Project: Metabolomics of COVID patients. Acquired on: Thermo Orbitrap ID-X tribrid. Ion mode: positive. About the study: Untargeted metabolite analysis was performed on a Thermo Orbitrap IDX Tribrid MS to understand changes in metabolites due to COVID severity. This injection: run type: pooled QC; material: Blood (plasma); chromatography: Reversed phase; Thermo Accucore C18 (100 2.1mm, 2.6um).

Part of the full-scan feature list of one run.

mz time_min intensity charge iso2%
273.206 10.89 2.2e5 - -
338.342 10.89 1.8e5 - -
311.240 10.89 1.5e5 - -
323.176 10.90 1.0e6 1 -
257.074 10.90 7.2e5 - -
339.251 10.90 4.6e5 - -
377.266 10.90 3.5e5 1 -
211.069 10.90 2.2e5 - -
440.277 10.90 2.1e5 - -
235.206 10.90 1.6e5 - -
118.944 10.91 4.2e5 - -
169.086 10.91 2.9e5 - -
297.279 10.91 2.7e5 - -
357.204 10.91 2.7e5 - -
86.993 10.91 1.5e5 - -
443.171 10.92 1.6e6 1 5
103.006 10.92 1.1e6 - -
301.201 10.93 3.1e5 - -
405.334 10.93 2.4e5 - -
154.965 10.93 2.3e5 - -
313.256 10.93 1.6e5 - -
375.323 10.94 2.5e5 - -
317.179 10.94 2.0e5 - -
353.342 10.94 1.9e5 - -
335.152 10.94 1.8e5 - -
540.366 10.95 2.5e5 - -
367.300 10.95 1.7e5 - -
101.096 10.96 1.2e6 - -
427.303 10.96 2.3e5 - -
300.290 10.96 1.7e5 - -
325.256 10.96 1.5e5 - -
102.055 10.97 5.9e5 - -
169.086 10.97 2.2e5 - -
317.162 10.97 2.0e5 - -
455.296 10.97 1.7e5 - -
131.961 10.97 1.6e5 - -
315.238 10.98 3.2e5 - -
267.230 10.98 2.7e5 - -
278.246 10.98 2.2e5 - -
381.188 10.98 2.0e5 - -
313.169 10.98 1.9e5 - -
256.264 11.00 1.4e6 1 -
187.071 11.03 1.8e6 - -
369.240 11.03 8.1e5 1 -
454.293 11.03 7.7e5 - -
239.237 11.03 4.9e5 - -
379.300 11.03 3.4e5 - -
365.284 11.03 3.2e5 - -
496.340 11.03 2.7e5 1 -
341.157 11.03 2.3e5 - -
409.311 11.03 1.9e5 - -
183.102 11.03 1.7e5 - -
311.152 11.03 1.5e5 - -
683.543 11.04 1.1e6 1 -
350.258 11.04 1.1e6 2 -
348.311 11.04 1.0e6 1 -
433.209 11.04 7.4e5 1 41
480.309 11.04 5.4e5 - -
70.981 11.04 4.4e5 - -
515.396 11.04 4.0e5 2 -
507.408 11.04 3.5e5 2 -
311.147 11.04 3.2e5 - -
342.269 11.04 2.3e5 - -
343.173 11.04 2.0e5 - -
383.331 11.04 1.9e5 - -
786.600 11.04 1.9e5 - -
351.178 11.04 1.5e5 - -
325.292 11.05 1.1e6 - -
173.078 11.05 4.1e5 - -
267.120 11.05 3.8e5 - -
784.584 11.05 3.2e5 1 -
282.279 11.05 3.2e5 - -
431.209 11.05 1.7e5 - -
211.094 11.06 3.0e5 - -
518.324 11.06 2.6e5 - -
143.959 11.07 1.6e5 - -
355.303 11.10 4.2e5 - -
357.300 11.10 2.6e5 - -
339.289 11.10 1.6e5 - -
481.312 11.10 1.5e5 - -
468.308 11.11 1.3e6 1 -
490.290 11.11 1.5e5 - -
265.105 11.11 1.5e5 - -
290.639 11.11 1.5e5 - -
379.282 11.12 1.2e6 1 -
337.167 11.12 1.1e6 1 37
365.200 11.12 6.3e5 1 -
369.351 11.12 4.6e5 1 -
183.101 11.12 1.8e5 - -
270.279 11.12 1.8e5 - -
319.195 11.13 1.5e6 1 -
303.217 11.13 7.2e5 1 18
542.324 11.13 5.8e5 - -
335.243 11.13 4.6e5 1 15
321.228 11.13 1.9e5 - -
130.050 11.14 3.2e5 - -
349.222 11.14 2.2e5 - -
120.102 11.15 1.0e6 - -
116.948 11.15 8.8e5 - -
385.235 11.15 2.4e5 1 -
